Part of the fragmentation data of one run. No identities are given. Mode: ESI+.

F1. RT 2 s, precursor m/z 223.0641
strong (>30%): 200.9724 177.9565 156.9827 155.9747
medium (5-30%): 223.0634 199.9967 182.9624 176.9808 174.9934 165.0543 159.9691 159.9458 153.9592 149.0234 141.9588 137.9643 132.9587 121.0648 119.0494 114.9483 113.9637 58.0656
weak (<5%): 193.0038 178.1224 177.0547 131.9742 102.9481 93.0700

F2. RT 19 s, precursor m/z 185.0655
strong (>30%): 84.9598
medium (5-30%): 185.0652 162.0074 143.9969 130.0169 129.0203 125.9863 120.9808 117.9797 102.9703 84.0810
weak (<5%): 167.0815 167.0445 166.0499 138.0551 137.9983 125.0322 119.9877 116.9720 114.9563 110.0714 83.0217 72.0811 70.0655 56.9653

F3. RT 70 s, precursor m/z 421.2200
strong (>30%): 421.2198
medium (5-30%): 72.0811 71.0859 70.0654 57.0705
weak (<5%): 400.7130 98.0053 90.9764 85.1014 67.8989

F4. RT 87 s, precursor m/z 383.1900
strong (>30%): 383.1905
medium (5-30%): 380.2520 294.1240 253.1296 232.9281 217.0825 198.9628 129.1019 120.0812 114.9804 86.0965 84.0809 70.0654

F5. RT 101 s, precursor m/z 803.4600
strong (>30%): 422.2230 421.2196
medium (5-30%): 405.2256
weak (<5%): 673.3161 474.5213 403.2071 379.9947 323.1209 282.1314 247.9284 195.0676 96.9562

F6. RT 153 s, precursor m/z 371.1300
strong (>30%): 166.0864
medium (5-30%): 291.1700 167.0899 148.0757
weak (<5%): 292.1730 273.1600 88.0757

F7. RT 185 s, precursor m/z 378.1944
strong (>30%): 215.1797
medium (5-30%): 343.1572 297.1512 216.1830 133.1012
weak (<5%): 298.1546 261.1847 159.1170 156.0770 145.1012

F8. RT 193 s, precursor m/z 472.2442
strong (>30%): 180.1020
medium (5-30%): 348.1637 347.1605 304.1731 303.1698 181.1055 168.0658 124.0758
weak (<5%): 472.2441 346.1481

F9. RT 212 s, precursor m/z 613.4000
strong (>30%): 307.2010 182.1176 180.1019
medium (5-30%): 308.2042 247.1804 183.1212 181.1059 164.1070 122.0964
weak (<5%): 469.2519 344.1718 329.1833 305.1840 304.1733 289.1910 288.2528 248.1837 126.0915 83.0859

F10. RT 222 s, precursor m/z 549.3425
strong (>30%): 549.3417 300.1824 299.1748
medium (5-30%): 425.2665 424.2594 301.1859
weak (<5%): 426.2703 285.1599 227.1547

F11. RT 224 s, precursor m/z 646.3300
strong (>30%): 180.1020 148.0757
medium (5-30%): 646.3342 261.1488 182.1178 181.1054 166.0860 162.0919 126.0916 83.0856
weak (<5%): 577.2816 426.2760 355.1310 295.1502 257.1637 247.1799 226.1065 209.1001 208.0967 168.1014 162.0558 149.0792 81.0703 55.0546

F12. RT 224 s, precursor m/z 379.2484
strong (>30%): 379.2517 361.2359 343.2275 325.2155 315.2303 297.2207 269.1894 251.1798
medium (5-30%): 362.2404 326.2197 298.2252 279.2101 171.1169 162.0917 161.1327 159.1170 157.1014 147.1172 145.1013 135.1170 133.1009 131.0854 121.1010 119.0854 109.1014 107.0856 95.0856 81.0700

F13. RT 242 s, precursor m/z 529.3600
strong (>30%): 529.3534
weak (<5%): 511.3372 505.1244 361.2360 343.2223 275.8165 256.1513 193.1227 180.1017 175.1117 173.1324 168.1037 161.1317 141.8254 135.1169 125.1312 123.1174 121.1015 109.1010 107.0859 95.0857 93.0698 83.0860 81.0700 59.0499

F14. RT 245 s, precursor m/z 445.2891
strong (>30%): 428.3248 427.3234 427.2821 409.2690 381.2779 283.1693 261.1477 173.1327 159.1166 149.1327 147.1171 145.1012 135.1170 133.1013 131.0854 121.1009 119.0854 109.1012 107.0856 105.0699 97.1014 95.0855 93.0700 91.0573 83.0856 81.0701 69.0703 55.0547

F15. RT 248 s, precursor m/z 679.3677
strong (>30%): 262.1072
medium (5-30%): 595.3491 470.2651 387.1914 345.1815 263.1095 180.1024
weak (<5%): 596.3530 202.0855 166.0860

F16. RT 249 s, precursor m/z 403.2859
strong (>30%): 403.2893 385.2739 367.2638 217.0861 159.1171 147.1169 121.1010 109.1012 95.0855 93.0699
medium (5-30%): 386.2778 368.2660 349.2535 299.1994 177.1277 173.1328 171.1169 161.1329 157.1012 149.0961 145.1006 135.1168 133.1010 125.0961 119.0856 107.0856 99.0442 81.0701

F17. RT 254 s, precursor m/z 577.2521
strong (>30%): 285.0754 183.0289 165.0184
medium (5-30%): 293.1853 286.0788 180.1020 168.1021
weak (<5%): 294.1894 277.2154 191.0340 184.0323 166.0219 108.0809

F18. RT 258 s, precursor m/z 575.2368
strong (>30%): 450.1548 330.0970
medium (5-30%): 575.2375 451.1583 331.1002 312.0863 270.0757 166.0866 126.0915 83.0857
weak (<5%): 304.1171 220.0972 202.0859 183.0286 165.0181 148.0758 147.0438 55.0547

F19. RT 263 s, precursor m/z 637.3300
strong (>30%): 345.1448 180.1020
medium (5-30%): 346.1483 155.0704 69.0339
weak (<5%): 181.1055

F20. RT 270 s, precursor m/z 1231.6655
strong (>30%): 349.1437
medium (5-30%): 510.2276 456.2171 385.1438 367.1543 350.1471 331.1323 224.0596
weak (<5%): 635.3116 511.2296 372.1597 368.1576 361.1439 343.1352 242.0700 180.1020

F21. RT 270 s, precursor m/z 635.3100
strong (>30%): 349.1437
medium (5-30%): 635.3162 510.2273 456.2172 385.1438 367.1543 350.1472 343.1402 331.1357 242.0697 224.0596 180.1019
weak (<5%): 511.2299 457.2186 372.1587 368.1579 361.1449 332.1367 254.0697 236.0585 206.0482 164.0476

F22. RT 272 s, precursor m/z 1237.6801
strong (>30%): 337.1496 315.1671 224.0657 202.0837
medium (5-30%): 641.3287 619.3459 349.1510 327.1693 316.1698 212.0660 148.0731
weak (<5%): 1088.9418 465.3607 440.4292 410.8841 338.1551 315.2029 236.9202 225.0696 203.0867 180.1018

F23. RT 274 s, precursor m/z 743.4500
strong (>30%): 413.2665
medium (5-30%): 414.2705 353.1721
weak (<5%): 412.2528 411.2510

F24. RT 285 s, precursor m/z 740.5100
strong (>30%): 391.2846 373.2740 355.2633 309.2571
medium (5-30%): 392.2876 374.2776 356.2656 337.2527 310.2608 215.1798 145.1012
weak (<5%): 351.2136 338.2544 327.2673 319.2428 245.1541 201.1632 149.1326

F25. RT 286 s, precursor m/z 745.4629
strong (>30%): 413.2678 328.1728 327.1701 180.1019
medium (5-30%): 412.2559 411.2499 360.6823 357.2053 357.1664 268.3116 181.1055 150.0914 136.1122
weak (<5%): 462.7274 265.8205 145.9900

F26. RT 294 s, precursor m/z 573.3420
strong (>30%): 315.1674 202.0839
medium (5-30%): 573.3412 328.1707 327.1678 316.1711 281.1617 203.0874 148.0733 146.0577
weak (<5%): 184.0735

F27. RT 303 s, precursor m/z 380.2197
strong (>30%): 339.1934 321.1824
medium (5-30%): 340.1968 322.1858

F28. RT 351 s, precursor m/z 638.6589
strong (>30%): 310.3093 309.3260
medium (5-30%): 594.6034 593.6002 328.3391 327.3366 311.3134
weak (<5%): 59.0496

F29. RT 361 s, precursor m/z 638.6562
strong (>30%): 310.3093 309.3259
medium (5-30%): 594.6016 593.5993 328.3398 327.3369 311.3132
weak (<5%): 89.0600

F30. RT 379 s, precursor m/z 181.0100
strong (>30%): 139.9880 116.9720
medium (5-30%): 164.0820 141.0658 140.9960 140.0819 139.0978 98.9613
weak (<5%): 148.9619 138.1028 138.0663 136.0869 126.0659 125.9722 123.0553 122.0713 121.0761 117.9798 114.9565 98.0602 82.0289 57.9354

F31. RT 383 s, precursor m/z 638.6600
strong (>30%): 310.3094 309.3260
medium (5-30%): 594.5995 593.5995 327.3362
weak (<5%): 143.8259 65.8927 59.0498 55.9909

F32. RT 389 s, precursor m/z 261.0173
strong (>30%): 238.0011 194.0110 176.0011
medium (5-30%): 244.1198 170.9950 152.9847 107.0603
weak (<5%): 154.1489 62.9673

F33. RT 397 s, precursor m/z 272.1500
strong (>30%): 272.1502 232.0694 231.1227 230.1406
medium (5-30%): 227.1250 215.7800 214.0979 195.1381 183.9710 169.0779 150.0656 149.0710 148.0871 124.0866 81.9193 79.0194 63.0185

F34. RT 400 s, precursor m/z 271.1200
strong (>30%): 231.1241 230.1405
medium (5-30%): 213.1154 188.1189 162.9980 148.0872 56.9189

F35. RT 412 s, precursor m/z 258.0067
strong (>30%): 104.0083 87.9771
medium (5-30%): 190.0201 147.0142 120.9872 105.0037 90.9768
weak (<5%): 62.9822

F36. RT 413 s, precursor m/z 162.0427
strong (>30%): 162.0428 139.0267 121.0162
medium (5-30%): 140.0817 122.0713 90.9767 73.0287
weak (<5%): 146.0713 135.0916 123.0796 122.0839 122.0004 121.0762 116.9724 116.0706 98.0001 62.9821

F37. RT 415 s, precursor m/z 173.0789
strong (>30%): 130.0612
medium (5-30%): 173.0787 131.0812
weak (<5%): 131.0656 114.0914 114.0550 113.0712 72.0450 70.0406 60.0452 59.0612

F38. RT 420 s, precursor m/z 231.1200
strong (>30%): 231.1235 162.9979 150.0663 148.0869 90.9767 83.0605
medium (5-30%): 190.0974 189.1140 184.8887 165.9625 149.0712 135.0026 121.9727 107.0604 104.0084 87.9771
weak (<5%): 190.0587 167.9622 164.0007 149.0815 147.0140 125.0709 124.0863 123.9721 119.9568 118.9488 82.0651 64.9776

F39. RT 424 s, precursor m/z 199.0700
strong (>30%): 90.9767
medium (5-30%): 182.0481 158.1541 139.0866 117.0209 74.0967
weak (<5%): 117.9594 115.9643 100.0758 64.9778 62.9822

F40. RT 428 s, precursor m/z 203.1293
strong (>30%): 203.1314 162.9980 162.0428 90.9767
medium (5-30%): 187.0986 186.1029 163.0979 162.9068 162.1022 161.0691 139.0268 135.0028 121.0162
weak (<5%): 176.1185 175.1235 163.1228 163.0858 162.0907 162.0635 161.1077 161.0817 146.0714 122.0713 121.0765 95.0107 59.0609

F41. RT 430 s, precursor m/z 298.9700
strong (>30%): 162.9978 90.9767
medium (5-30%): 230.9856 190.0199 184.8890 104.0085 87.9771
weak (<5%): 164.0014 135.0030 89.0598 64.9780

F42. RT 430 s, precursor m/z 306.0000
strong (>30%): 170.0302 90.9767
medium (5-30%): 101.0711 64.9780
weak (<5%): 274.0438 238.9517 221.7764 190.0936 170.9641 81.8758 62.9822

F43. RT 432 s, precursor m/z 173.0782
strong (>30%): 173.0787 130.0612
medium (5-30%): 131.0814 59.0608
weak (<5%): 133.0762 131.0646 114.0912 114.0548 113.0710 113.0345 101.0710 89.0712 85.0761 72.0447 70.0404 60.0449

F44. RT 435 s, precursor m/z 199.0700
strong (>30%): 90.9767
medium (5-30%): 182.0479 158.1537 117.0211 74.0967
weak (<5%): 139.0866 100.0757 98.0602 62.9822 60.0449 59.0609

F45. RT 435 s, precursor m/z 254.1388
strong (>30%): 254.1406
medium (5-30%): 213.1134 195.0131 184.8890 172.0874 118.9721 64.9779
weak (<5%): 214.0978 213.0617 212.0410 197.9409 194.0537 186.9960 185.8901 184.9801 170.0291 152.0074 127.0494 117.9879 87.0443 70.0404

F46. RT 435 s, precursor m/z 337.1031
strong (>30%): 337.1045 226.9525 158.9645 90.9767
medium (5-30%): 296.1513 184.8890 132.9874 64.9778
weak (<5%): 319.0008 291.7192 235.9164 172.0870 89.0600

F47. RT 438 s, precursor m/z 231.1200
strong (>30%): 231.1231 162.9979 150.0662 148.0869 90.9767
medium (5-30%): 190.0971 189.1137 184.8897 164.0019 149.0712 107.0605 104.0083 87.9771 83.0606
weak (<5%): 172.0876 165.9630 149.0912 147.0141 135.0034 124.0869 121.9731 105.0038 95.0106 82.0655 59.0609

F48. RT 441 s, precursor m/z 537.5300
strong (>30%): 299.0610 282.2780 281.2953
medium (5-30%): 300.0620 299.3064 283.2818 167.0555 158.9640 91.0573 64.9777
weak (<5%): 500.6100 415.0366 301.0602 233.0260 199.9100 162.9973 149.0451 147.0146 93.9002 90.9767 89.0594 75.9158 59.0281

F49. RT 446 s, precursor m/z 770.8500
strong (>30%): 226.9517 158.9642 90.9767
medium (5-30%): 464.8147 430.9185 362.9251
weak (<5%): 314.6952 198.9833 167.2093 66.0763

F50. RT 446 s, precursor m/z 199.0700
strong (>30%): 90.9767
medium (5-30%): 182.0481 74.0967
weak (<5%): 158.1540 139.0865 117.0213 100.0756 62.9822 59.0609

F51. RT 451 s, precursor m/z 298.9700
strong (>30%): 162.9979 90.9767
medium (5-30%): 230.9849 184.8890 87.9771
weak (<5%): 190.0197 164.0016 147.0140 135.0027 104.0082 95.0102 89.0597

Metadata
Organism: Rattus norvegicus
Instrument: Q Exactive
Study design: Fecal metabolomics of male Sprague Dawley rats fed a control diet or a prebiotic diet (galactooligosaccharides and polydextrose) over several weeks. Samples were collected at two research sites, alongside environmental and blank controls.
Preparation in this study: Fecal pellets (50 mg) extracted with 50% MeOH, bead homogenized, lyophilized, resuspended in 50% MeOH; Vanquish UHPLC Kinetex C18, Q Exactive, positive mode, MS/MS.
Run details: material: feces
Project: ONR RatStudy
MassIVE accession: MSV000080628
